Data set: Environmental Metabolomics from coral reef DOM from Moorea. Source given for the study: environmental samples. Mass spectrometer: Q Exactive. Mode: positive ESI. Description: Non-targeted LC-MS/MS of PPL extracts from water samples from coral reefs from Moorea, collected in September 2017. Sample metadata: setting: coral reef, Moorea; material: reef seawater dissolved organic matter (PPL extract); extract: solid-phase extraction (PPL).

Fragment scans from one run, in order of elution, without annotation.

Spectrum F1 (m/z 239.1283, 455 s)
| m/z | rel. int. |
|---|---|
| 81.070 | 46 |
| 83.049 | 68 |
| 91.054 | 45 |
| 93.070 | 60 |
| 95.049 | 45 |
| 95.086 | 53 |
| 105.034 | 999 |
| 105.070 | 68 |
| 107.086 | 75 |
| 109.065 | 51 |
| 109.101 | 63 |
| 117.055 | 98 |
| 119.086 | 104 |
| 121.101 | 148 |
| 123.081 | 84 |
| 133.101 | 112 |
| 135.081 | 55 |
| 135.117 | 43 |
| 137.060 | 55 |
| 137.096 | 70 |
| 147.081 | 48 |
| 147.117 | 65 |
| 149.060 | 210 |
| 151.112 | 40 |
| 161.097 | 99 |
| 163.076 | 736 |
| 163.112 | 59 |
| 165.091 | 66 |
| 175.112 | 81 |
| 179.107 | 176 |
| 193.122 | 86 |
| 197.117 | 75 |
| 207.100 | 69 |
| 221.118 | 96 |
| 221.153 | 72 |
| 239.128 | 166 |

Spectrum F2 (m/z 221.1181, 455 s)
| m/z | rel. int. |
|---|---|
| 81.070 | 97 |
| 91.054 | 111 |
| 93.070 | 150 |
| 95.049 | 88 |
| 95.086 | 94 |
| 105.070 | 316 |
| 107.086 | 113 |
| 109.065 | 101 |
| 119.050 | 87 |
| 119.086 | 375 |
| 121.102 | 189 |
| 123.081 | 137 |
| 129.070 | 84 |
| 133.065 | 175 |
| 133.102 | 367 |
| 135.080 | 128 |
| 137.060 | 242 |
| 143.086 | 192 |
| 145.102 | 341 |
| 147.081 | 222 |
| 147.117 | 229 |
| 157.102 | 114 |
| 161.060 | 196 |
| 161.096 | 763 |
| 161.133 | 254 |
| 163.112 | 439 |
| 175.112 | 256 |
| 175.149 | 123 |
| 179.107 | 150 |
| 189.055 | 98 |
| 189.092 | 210 |
| 193.123 | 102 |
| 203.071 | 92 |
| 203.107 | 276 |
| 203.143 | 220 |
| 221.117 | 999 |

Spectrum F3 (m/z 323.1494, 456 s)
| m/z | rel. int. |
|---|---|
| 93.070 | 323 |
| 95.086 | 283 |
| 105.070 | 339 |
| 107.086 | 299 |
| 109.065 | 331 |
| 119.086 | 358 |
| 123.081 | 350 |
| 125.060 | 270 |
| 131.086 | 277 |
| 133.101 | 283 |
| 135.081 | 255 |
| 143.086 | 337 |
| 145.102 | 329 |
| 147.117 | 310 |
| 151.076 | 358 |
| 157.101 | 416 |
| 159.117 | 344 |
| 161.096 | 283 |
| 171.117 | 390 |
| 175.112 | 512 |
| 189.091 | 252 |
| 193.123 | 467 |
| 199.112 | 303 |
| 203.107 | 383 |
| 217.123 | 415 |
| 231.102 | 362 |
| 231.138 | 280 |
| 245.118 | 484 |
| 245.154 | 330 |
| 259.170 | 288 |
| 263.126 | 312 |
| 287.165 | 280 |
| 291.123 | 369 |
| 305.139 | 306 |
| 305.175 | 510 |
| 323.148 | 999 |

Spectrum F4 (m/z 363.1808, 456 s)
| m/z | rel. int. |
|---|---|
| 81.070 | 199 |
| 93.070 | 220 |
| 95.086 | 196 |
| 105.070 | 228 |
| 107.086 | 364 |
| 119.086 | 292 |
| 121.102 | 215 |
| 133.101 | 198 |
| 145.102 | 239 |
| 157.101 | 213 |
| 159.118 | 235 |
| 171.117 | 268 |
| 173.097 | 197 |
| 183.117 | 225 |
| 187.112 | 193 |
| 197.097 | 199 |
| 197.133 | 212 |
| 199.112 | 213 |
| 211.114 | 204 |
| 215.108 | 234 |
| 225.128 | 250 |
| 229.122 | 222 |
| 239.145 | 282 |
| 243.138 | 270 |
| 257.154 | 280 |
| 267.139 | 207 |
| 271.134 | 213 |
| 271.168 | 202 |
| 285.149 | 345 |
| 299.165 | 312 |
| 303.160 | 224 |
| 317.175 | 259 |
| 327.159 | 260 |
| 331.155 | 239 |
| 345.171 | 492 |
| 363.180 | 999 |

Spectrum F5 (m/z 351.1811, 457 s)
| m/z | rel. int. |
|---|---|
| 93.070 | 390 |
| 95.086 | 518 |
| 105.070 | 306 |
| 107.086 | 552 |
| 109.065 | 398 |
| 109.101 | 411 |
| 119.086 | 438 |
| 121.101 | 371 |
| 133.101 | 501 |
| 135.081 | 332 |
| 145.102 | 429 |
| 149.097 | 305 |
| 157.102 | 364 |
| 159.117 | 389 |
| 161.096 | 365 |
| 171.117 | 486 |
| 173.097 | 381 |
| 185.097 | 330 |
| 185.133 | 342 |
| 199.112 | 340 |
| 203.107 | 299 |
| 213.128 | 455 |
| 217.122 | 333 |
| 227.107 | 341 |
| 227.143 | 381 |
| 231.138 | 300 |
| 245.154 | 345 |
| 255.139 | 528 |
| 273.149 | 485 |
| 287.165 | 408 |
| 301.144 | 384 |
| 315.159 | 355 |
| 319.155 | 338 |
| 333.170 | 576 |
| 333.207 | 393 |
| 351.180 | 999 |

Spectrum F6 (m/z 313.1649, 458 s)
| m/z | rel. int. |
|---|---|
| 85.065 | 99 |
| 91.054 | 135 |
| 93.070 | 112 |
| 95.049 | 142 |
| 95.086 | 127 |
| 103.039 | 126 |
| 105.070 | 207 |
| 107.086 | 169 |
| 117.070 | 122 |
| 119.086 | 241 |
| 121.101 | 107 |
| 127.076 | 118 |
| 129.055 | 161 |
| 133.101 | 244 |
| 135.081 | 106 |
| 143.086 | 219 |
| 145.101 | 296 |
| 147.081 | 505 |
| 149.096 | 103 |
| 151.076 | 158 |
| 161.097 | 815 |
| 165.092 | 126 |
| 175.112 | 111 |
| 177.128 | 104 |
| 179.107 | 153 |
| 189.091 | 630 |
| 193.086 | 158 |
| 203.107 | 135 |
| 207.102 | 290 |
| 217.123 | 115 |
| 221.118 | 829 |
| 235.132 | 102 |
| 249.149 | 223 |
| 263.128 | 192 |
| 281.138 | 999 |
| 295.156 | 104 |

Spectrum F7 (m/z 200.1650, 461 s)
| m/z | rel. int. |
|---|---|
| 79.055 | 75 |
| 81.070 | 999 |
| 83.050 | 27 |
| 83.086 | 73 |
| 85.065 | 535 |
| 91.055 | 99 |
| 93.070 | 55 |
| 95.086 | 960 |
| 97.065 | 83 |
| 97.101 | 29 |
| 99.081 | 106 |
| 105.070 | 137 |
| 107.086 | 70 |
| 109.065 | 27 |
| 119.086 | 147 |
| 121.101 | 150 |
| 123.081 | 25 |
| 123.117 | 177 |
| 127.075 | 23 |
| 128.951 | 24 |
| 135.117 | 30 |
| 137.133 | 82 |
| 146.961 | 22 |
| 147.117 | 581 |
| 165.128 | 419 |
| 182.155 | 24 |
| 183.139 | 214 |
| 200.165 | 84 |

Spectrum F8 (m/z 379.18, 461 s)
| m/z | rel. int. |
|---|---|
| 93.070 | 639 |
| 95.086 | 645 |
| 107.086 | 721 |
| 109.065 | 574 |
| 119.086 | 613 |
| 133.102 | 636 |
| 135.081 | 523 |
| 145.102 | 694 |
| 147.081 | 558 |
| 157.102 | 708 |
| 159.117 | 777 |
| 161.097 | 599 |
| 171.117 | 656 |
| 173.096 | 550 |
| 187.112 | 575 |
| 199.112 | 577 |
| 227.109 | 585 |
| 241.124 | 670 |
| 251.129 | 983 |
| 255.139 | 705 |
| 269.153 | 517 |
| 273.149 | 609 |
| 283.134 | 611 |
| 283.166 | 532 |
| 287.128 | 612 |
| 301.144 | 999 |
| 301.180 | 528 |
| 315.159 | 779 |
| 315.196 | 548 |
| 319.154 | 622 |
| 329.138 | 523 |
| 333.169 | 626 |
| 343.191 | 718 |
| 347.148 | 756 |
| 361.166 | 663 |
| 361.202 | 679 |

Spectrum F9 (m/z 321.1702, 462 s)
| m/z | rel. int. |
|---|---|
| 81.070 | 209 |
| 93.070 | 328 |
| 95.086 | 220 |
| 105.070 | 259 |
| 107.086 | 224 |
| 119.086 | 308 |
| 121.101 | 194 |
| 133.101 | 225 |
| 135.081 | 237 |
| 145.101 | 283 |
| 157.102 | 239 |
| 159.081 | 205 |
| 159.118 | 238 |
| 161.096 | 195 |
| 171.117 | 202 |
| 173.097 | 263 |
| 173.133 | 239 |
| 175.112 | 223 |
| 187.113 | 278 |
| 201.091 | 194 |
| 201.128 | 259 |
| 203.107 | 189 |
| 215.108 | 297 |
| 215.143 | 276 |
| 229.123 | 287 |
| 243.102 | 205 |
| 243.138 | 319 |
| 257.154 | 260 |
| 261.112 | 202 |
| 261.148 | 308 |
| 275.165 | 319 |
| 285.149 | 254 |
| 289.144 | 210 |
| 303.160 | 603 |
| 303.195 | 292 |
| 321.170 | 999 |

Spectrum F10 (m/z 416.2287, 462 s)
| m/z | rel. int. |
|---|---|
| 83.049 | 367 |
| 93.070 | 412 |
| 95.049 | 406 |
| 101.060 | 470 |
| 107.086 | 423 |
| 123.081 | 380 |
| 133.101 | 379 |
| 147.081 | 401 |
| 149.097 | 369 |
| 155.071 | 998 |
| 187.112 | 348 |
| 189.091 | 365 |
| 229.124 | 483 |
| 243.140 | 430 |
| 257.154 | 370 |
| 261.149 | 396 |
| 271.133 | 416 |
| 275.128 | 405 |
| 285.149 | 394 |
| 289.108 | 376 |
| 289.144 | 508 |
| 303.159 | 588 |
| 307.155 | 450 |
| 317.139 | 464 |
| 321.133 | 429 |
| 321.171 | 758 |
| 331.154 | 500 |
| 335.149 | 540 |
| 335.187 | 428 |
| 339.181 | 689 |
| 349.165 | 839 |
| 363.181 | 631 |
| 367.138 | 561 |
| 367.177 | 966 |
| 381.196 | 999 |
| 399.207 | 582 |

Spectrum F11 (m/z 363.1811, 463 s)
| m/z | rel. int. |
|---|---|
| 81.070 | 259 |
| 93.070 | 244 |
| 105.070 | 222 |
| 107.086 | 266 |
| 109.065 | 238 |
| 109.101 | 241 |
| 119.086 | 261 |
| 121.101 | 283 |
| 133.101 | 227 |
| 135.081 | 257 |
| 143.086 | 223 |
| 145.102 | 291 |
| 157.102 | 304 |
| 159.081 | 249 |
| 159.117 | 216 |
| 171.117 | 235 |
| 173.096 | 231 |
| 175.113 | 219 |
| 183.117 | 224 |
| 197.133 | 242 |
| 201.092 | 223 |
| 211.113 | 231 |
| 225.128 | 285 |
| 229.123 | 236 |
| 239.144 | 235 |
| 243.138 | 242 |
| 257.155 | 313 |
| 267.138 | 238 |
| 285.149 | 379 |
| 299.165 | 317 |
| 303.159 | 249 |
| 317.175 | 313 |
| 327.160 | 306 |
| 345.170 | 758 |
| 345.207 | 227 |
| 363.180 | 999 |

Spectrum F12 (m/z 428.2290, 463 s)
| m/z | rel. int. |
|---|---|
| 93.070 | 339 |
| 107.086 | 354 |
| 109.065 | 349 |
| 115.076 | 395 |
| 133.101 | 460 |
| 135.081 | 341 |
| 149.097 | 335 |
| 157.102 | 388 |
| 173.097 | 381 |
| 177.091 | 371 |
| 189.092 | 335 |
| 229.123 | 382 |
| 241.123 | 430 |
| 245.118 | 335 |
| 255.139 | 465 |
| 259.133 | 378 |
| 273.149 | 458 |
| 283.134 | 513 |
| 287.132 | 418 |
| 287.160 | 415 |
| 301.144 | 781 |
| 315.160 | 784 |
| 319.155 | 397 |
| 329.138 | 353 |
| 333.133 | 328 |
| 333.170 | 686 |
| 343.155 | 445 |
| 347.187 | 464 |
| 351.182 | 365 |
| 361.165 | 850 |
| 365.198 | 400 |
| 375.180 | 476 |
| 379.132 | 503 |
| 379.180 | 832 |
| 393.194 | 999 |
| 411.210 | 370 |

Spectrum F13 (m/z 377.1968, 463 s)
| m/z | rel. int. |
|---|---|
| 79.055 | 226 |
| 81.070 | 991 |
| 93.070 | 221 |
| 95.050 | 198 |
| 95.086 | 257 |
| 105.070 | 260 |
| 107.086 | 307 |
| 119.086 | 309 |
| 121.065 | 197 |
| 123.081 | 230 |
| 131.086 | 251 |
| 133.102 | 352 |
| 135.081 | 239 |
| 143.086 | 215 |
| 145.102 | 220 |
| 147.117 | 239 |
| 157.102 | 252 |
| 161.096 | 256 |
| 169.101 | 213 |
| 171.117 | 281 |
| 173.097 | 235 |
| 175.112 | 311 |
| 187.112 | 231 |
| 215.108 | 198 |
| 225.128 | 238 |
| 229.123 | 252 |
| 243.140 | 196 |
| 271.135 | 203 |
| 285.149 | 294 |
| 299.128 | 194 |
| 299.164 | 377 |
| 313.180 | 201 |
| 331.191 | 208 |
| 345.173 | 236 |
| 359.186 | 472 |
| 377.196 | 999 |

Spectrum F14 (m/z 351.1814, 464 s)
| m/z | rel. int. |
|---|---|
| 81.070 | 356 |
| 93.070 | 336 |
| 95.086 | 367 |
| 107.086 | 390 |
| 109.065 | 399 |
| 119.086 | 429 |
| 121.102 | 381 |
| 133.102 | 335 |
| 135.081 | 372 |
| 145.102 | 363 |
| 149.097 | 380 |
| 157.102 | 383 |
| 159.118 | 342 |
| 161.096 | 297 |
| 171.117 | 371 |
| 175.112 | 296 |
| 185.097 | 313 |
| 185.133 | 329 |
| 199.112 | 311 |
| 213.128 | 363 |
| 227.144 | 372 |
| 241.124 | 321 |
| 245.118 | 304 |
| 255.138 | 379 |
| 259.134 | 333 |
| 259.170 | 330 |
| 273.149 | 524 |
| 283.170 | 366 |
| 287.165 | 422 |
| 301.144 | 366 |
| 301.180 | 352 |
| 315.160 | 331 |
| 319.154 | 401 |
| 333.170 | 370 |
| 333.207 | 448 |
| 351.180 | 999 |

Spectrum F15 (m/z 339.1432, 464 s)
| m/z | rel. int. |
|---|---|
| 81.070 | 208 |
| 91.054 | 171 |
| 95.086 | 174 |
| 105.070 | 363 |
| 107.086 | 169 |
| 109.065 | 186 |
| 119.086 | 178 |
| 123.081 | 284 |
| 133.065 | 336 |
| 133.101 | 185 |
| 135.081 | 188 |
| 137.060 | 195 |
| 145.101 | 208 |
| 151.076 | 378 |
| 159.081 | 163 |
| 159.118 | 160 |
| 161.060 | 160 |
| 161.096 | 173 |
| 165.091 | 266 |
| 173.096 | 218 |
| 173.132 | 192 |
| 187.112 | 215 |
| 191.107 | 185 |
| 201.092 | 178 |
| 201.128 | 199 |
| 215.107 | 225 |
| 219.102 | 190 |
| 229.123 | 254 |
| 233.154 | 167 |
| 243.138 | 238 |
| 247.133 | 225 |
| 261.149 | 272 |
| 289.143 | 231 |
| 307.154 | 230 |
| 321.169 | 316 |
| 339.142 | 999 |

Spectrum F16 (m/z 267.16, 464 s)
| m/z | rel. int. |
|---|---|
| 81.070 | 88 |
| 83.050 | 98 |
| 93.070 | 170 |
| 95.086 | 152 |
| 97.065 | 327 |
| 105.070 | 101 |
| 107.086 | 104 |
| 109.065 | 121 |
| 111.081 | 127 |
| 119.086 | 174 |
| 121.102 | 95 |
| 123.081 | 188 |
| 129.091 | 96 |
| 133.101 | 158 |
| 139.076 | 132 |
| 147.081 | 113 |
| 147.117 | 138 |
| 151.076 | 143 |
| 151.112 | 186 |
| 161.097 | 144 |
| 161.133 | 111 |
| 165.092 | 94 |
| 171.117 | 113 |
| 175.076 | 95 |
| 175.112 | 167 |
| 189.092 | 106 |
| 189.128 | 300 |
| 193.123 | 346 |
| 199.112 | 108 |
| 207.103 | 127 |
| 207.138 | 986 |
| 217.123 | 562 |
| 231.138 | 96 |
| 235.133 | 999 |
| 249.149 | 211 |
| 267.160 | 914 |

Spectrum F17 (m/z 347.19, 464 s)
| m/z | rel. int. |
|---|---|
| 81.070 | 232 |
| 93.070 | 168 |
| 95.086 | 205 |
| 107.086 | 262 |
| 109.065 | 178 |
| 109.102 | 187 |
| 119.086 | 193 |
| 121.102 | 156 |
| 131.086 | 204 |
| 145.102 | 257 |
| 149.096 | 160 |
| 157.102 | 219 |
| 159.117 | 159 |
| 171.011 | 188 |
| 171.117 | 226 |
| 185.027 | 536 |
| 185.097 | 157 |
| 186.031 | 430 |
| 199.043 | 230 |
| 199.112 | 168 |
| 200.046 | 174 |
| 213.058 | 161 |
| 213.128 | 206 |
| 223.149 | 165 |
| 227.108 | 200 |
| 241.123 | 187 |
| 255.138 | 227 |
| 269.120 | 186 |
| 269.153 | 222 |
| 283.170 | 239 |
| 287.128 | 162 |
| 287.165 | 243 |
| 301.180 | 248 |
| 311.165 | 187 |
| 329.175 | 382 |
| 347.185 | 999 |

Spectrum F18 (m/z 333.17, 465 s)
| m/z | rel. int. |
|---|---|
| 81.070 | 207 |
| 83.049 | 168 |
| 93.070 | 162 |
| 95.086 | 246 |
| 105.070 | 221 |
| 107.086 | 232 |
| 109.101 | 159 |
| 119.086 | 249 |
| 121.101 | 190 |
| 133.102 | 216 |
| 135.081 | 163 |
| 143.086 | 152 |
| 145.102 | 318 |
| 157.102 | 248 |
| 159.081 | 157 |
| 159.117 | 260 |
| 169.102 | 185 |
| 171.118 | 231 |
| 173.097 | 167 |
| 183.117 | 167 |
| 185.133 | 172 |
| 195.117 | 155 |
| 199.112 | 169 |
| 213.128 | 210 |
| 227.108 | 195 |
| 227.144 | 247 |
| 241.123 | 174 |
| 241.159 | 163 |
| 255.139 | 263 |
| 269.154 | 241 |
| 273.150 | 224 |
| 287.165 | 324 |
| 301.144 | 207 |
| 315.160 | 385 |
| 315.196 | 262 |
| 333.169 | 999 |

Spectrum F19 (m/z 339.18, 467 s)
| m/z | rel. int. |
|---|---|
| 93.070 | 639 |
| 95.086 | 680 |
| 97.065 | 532 |
| 105.070 | 762 |
| 107.086 | 679 |
| 109.065 | 797 |
| 109.101 | 518 |
| 119.086 | 771 |
| 121.101 | 687 |
| 123.081 | 532 |
| 131.086 | 743 |
| 133.101 | 657 |
| 135.081 | 916 |
| 145.101 | 700 |
| 147.117 | 560 |
| 149.097 | 666 |
| 151.076 | 563 |
| 159.081 | 544 |
| 161.098 | 672 |
| 173.097 | 761 |
| 173.132 | 684 |
| 175.112 | 564 |
| 177.128 | 755 |
| 187.076 | 545 |
| 187.112 | 714 |
| 191.107 | 510 |
| 201.092 | 679 |
| 205.123 | 732 |
| 219.102 | 733 |
| 229.123 | 609 |
| 243.139 | 562 |
| 261.148 | 999 |
| 275.165 | 622 |
| 289.144 | 667 |
| 321.169 | 919 |
| 339.182 | 747 |

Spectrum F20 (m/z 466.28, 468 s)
| m/z | rel. int. |
|---|---|
| 81.071 | 22 |
| 84.046 | 105 |
| 85.066 | 23 |
| 93.071 | 20 |
| 102.055 | 147 |
| 119.086 | 29 |
| 124.076 | 82 |
| 125.060 | 28 |
| 128.071 | 25 |
| 142.087 | 89 |
| 222.150 | 55 |
| 234.149 | 105 |
| 301.180 | 23 |
| 431.246 | 21 |
| 448.271 | 999 |
| 466.281 | 638 |

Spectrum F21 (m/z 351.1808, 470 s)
| m/z | rel. int. |
|---|---|
| 81.070 | 388 |
| 83.049 | 317 |
| 93.070 | 324 |
| 95.086 | 389 |
| 107.086 | 525 |
| 109.065 | 331 |
| 119.086 | 421 |
| 121.101 | 344 |
| 133.101 | 461 |
| 143.086 | 340 |
| 145.102 | 393 |
| 149.097 | 361 |
| 157.102 | 427 |
| 159.117 | 429 |
| 161.096 | 361 |
| 171.117 | 502 |
| 185.133 | 390 |
| 199.112 | 419 |
| 203.108 | 437 |
| 213.128 | 457 |
| 217.122 | 347 |
| 227.143 | 325 |
| 231.103 | 315 |
| 231.138 | 453 |
| 245.154 | 346 |
| 255.138 | 380 |
| 259.132 | 406 |
| 273.149 | 651 |
| 287.165 | 468 |
| 288.167 | 396 |
| 301.143 | 442 |
| 305.178 | 325 |
| 319.154 | 475 |
| 333.170 | 623 |
| 334.172 | 364 |
| 351.180 | 999 |

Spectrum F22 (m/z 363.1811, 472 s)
| m/z | rel. int. |
|---|---|
| 81.070 | 206 |
| 83.049 | 260 |
| 93.070 | 270 |
| 105.070 | 258 |
| 107.086 | 231 |
| 109.065 | 270 |
| 119.086 | 301 |
| 123.081 | 234 |
| 131.086 | 208 |
| 133.102 | 284 |
| 135.081 | 234 |
| 145.101 | 266 |
| 157.101 | 298 |
| 159.117 | 230 |
| 161.096 | 218 |
| 171.117 | 246 |
| 175.112 | 238 |
| 177.091 | 209 |
| 183.117 | 199 |
| 197.133 | 205 |
| 211.113 | 199 |
| 225.129 | 286 |
| 229.123 | 223 |
| 243.138 | 247 |
| 257.154 | 269 |
| 271.133 | 218 |
| 285.149 | 311 |
| 299.164 | 315 |
| 303.160 | 248 |
| 313.143 | 202 |
| 317.176 | 248 |
| 327.159 | 217 |
| 331.155 | 239 |
| 345.170 | 389 |
| 345.208 | 201 |
| 363.180 | 999 |

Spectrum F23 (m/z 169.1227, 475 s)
| m/z | rel. int. |
|---|---|
| 81.070 | 87 |
| 91.054 | 113 |
| 93.070 | 999 |
| 95.049 | 21 |
| 105.070 | 148 |
| 107.086 | 112 |
| 109.065 | 22 |
| 109.101 | 62 |
| 111.081 | 241 |
| 123.117 | 93 |
| 133.101 | 457 |
| 151.112 | 129 |
| 169.123 | 30 |

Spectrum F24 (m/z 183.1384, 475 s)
| m/z | rel. int. |
|---|---|
| 81.070 | 64 |
| 85.065 | 63 |
| 91.054 | 54 |
| 93.070 | 787 |
| 95.086 | 57 |
| 105.070 | 65 |
| 107.086 | 32 |
| 109.065 | 23 |
| 109.101 | 57 |
| 113.964 | 31 |
| 123.081 | 37 |
| 123.117 | 109 |
| 125.096 | 999 |
| 133.101 | 441 |
| 151.112 | 179 |
| 183.139 | 37 |

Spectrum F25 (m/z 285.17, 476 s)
| m/z | rel. int. |
|---|---|
| 81.070 | 64 |
| 93.070 | 41 |
| 95.086 | 35 |
| 97.065 | 56 |
| 99.044 | 36 |
| 101.060 | 38 |
| 105.070 | 40 |
| 107.086 | 48 |
| 109.065 | 67 |
| 111.081 | 48 |
| 119.086 | 47 |
| 123.081 | 74 |
| 127.076 | 36 |
| 133.101 | 66 |
| 139.076 | 40 |
| 141.091 | 55 |
| 147.081 | 38 |
| 147.117 | 53 |
| 151.076 | 153 |
| 157.102 | 112 |
| 161.097 | 40 |
| 165.091 | 31 |
| 171.117 | 55 |
| 175.112 | 135 |
| 179.107 | 106 |
| 189.128 | 128 |
| 193.087 | 53 |
| 193.123 | 187 |
| 199.112 | 77 |
| 207.139 | 155 |
| 217.123 | 311 |
| 235.134 | 999 |
| 249.149 | 35 |
| 253.144 | 74 |
| 267.159 | 241 |
| 285.171 | 81 |

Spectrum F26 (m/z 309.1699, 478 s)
| m/z | rel. int. |
|---|---|
| 79.055 | 442 |
| 81.070 | 393 |
| 91.054 | 483 |
| 93.070 | 484 |
| 95.049 | 322 |
| 95.086 | 362 |
| 105.070 | 574 |
| 107.049 | 417 |
| 107.086 | 426 |
| 109.065 | 386 |
| 109.101 | 330 |
| 119.086 | 727 |
| 121.101 | 436 |
| 129.070 | 338 |
| 131.086 | 492 |
| 133.102 | 702 |
| 143.086 | 485 |
| 145.102 | 353 |
| 147.117 | 399 |
| 157.102 | 712 |
| 159.117 | 307 |
| 161.097 | 712 |
| 171.117 | 356 |
| 175.112 | 656 |
| 185.096 | 366 |
| 189.128 | 390 |
| 203.107 | 496 |
| 217.123 | 458 |
| 231.102 | 333 |
| 231.138 | 494 |
| 245.154 | 314 |
| 249.148 | 395 |
| 259.134 | 324 |
| 277.144 | 434 |
| 291.159 | 430 |
| 309.169 | 999 |

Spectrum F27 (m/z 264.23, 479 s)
| m/z | rel. int. |
|---|---|
| 81.069 | 21 |
| 95.085 | 27 |
| 107.085 | 21 |
| 109.101 | 23 |
| 133.101 | 20 |
| 149.096 | 25 |
| 219.175 | 999 |
| 232.097 | 24 |
| 232.137 | 22 |
| 249.151 | 21 |
| 264.234 | 405 |

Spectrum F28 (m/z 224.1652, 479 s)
| m/z | rel. int. |
|---|---|
| 124.076 | 16 |
| 136.076 | 24 |
| 150.092 | 34 |
| 152.107 | 44 |
| 163.100 | 39 |
| 164.107 | 249 |
| 178.123 | 50 |
| 178.159 | 15 |
| 180.139 | 17 |
| 206.154 | 741 |
| 224.165 | 999 |

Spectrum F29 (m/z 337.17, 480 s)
| m/z | rel. int. |
|---|---|
| 81.070 | 525 |
| 93.070 | 803 |
| 95.086 | 669 |
| 105.070 | 637 |
| 107.086 | 801 |
| 109.065 | 663 |
| 119.086 | 744 |
| 121.101 | 707 |
| 123.081 | 567 |
| 133.101 | 777 |
| 145.101 | 669 |
| 147.118 | 554 |
| 149.097 | 596 |
| 151.076 | 571 |
| 157.102 | 667 |
| 159.117 | 672 |
| 161.096 | 523 |
| 171.117 | 831 |
| 173.097 | 537 |
| 185.133 | 531 |
| 199.112 | 825 |
| 203.107 | 639 |
| 213.128 | 552 |
| 217.123 | 938 |
| 231.138 | 737 |
| 235.133 | 571 |
| 245.118 | 660 |
| 259.133 | 999 |
| 273.101 | 609 |
| 277.143 | 639 |
| 287.128 | 617 |
| 291.160 | 521 |
| 305.139 | 805 |
| 319.154 | 818 |
| 319.191 | 862 |
| 320.158 | 618 |

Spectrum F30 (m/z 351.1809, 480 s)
| m/z | rel. int. |
|---|---|
| 81.070 | 451 |
| 93.070 | 478 |
| 95.086 | 500 |
| 105.070 | 569 |
| 107.086 | 539 |
| 109.065 | 526 |
| 109.101 | 421 |
| 119.086 | 565 |
| 121.101 | 495 |
| 123.081 | 417 |
| 133.101 | 439 |
| 135.081 | 495 |
| 143.086 | 440 |
| 145.101 | 951 |
| 147.081 | 417 |
| 157.101 | 521 |
| 159.117 | 614 |
| 171.117 | 536 |
| 185.097 | 450 |
| 185.133 | 504 |
| 187.112 | 526 |
| 199.112 | 431 |
| 203.107 | 424 |
| 213.127 | 520 |
| 227.144 | 443 |
| 231.139 | 640 |
| 235.133 | 648 |
| 245.154 | 545 |
| 255.139 | 541 |
| 273.149 | 776 |
| 277.159 | 999 |
| 287.164 | 455 |
| 301.144 | 615 |
| 315.159 | 493 |
| 319.154 | 579 |
| 333.170 | 916 |
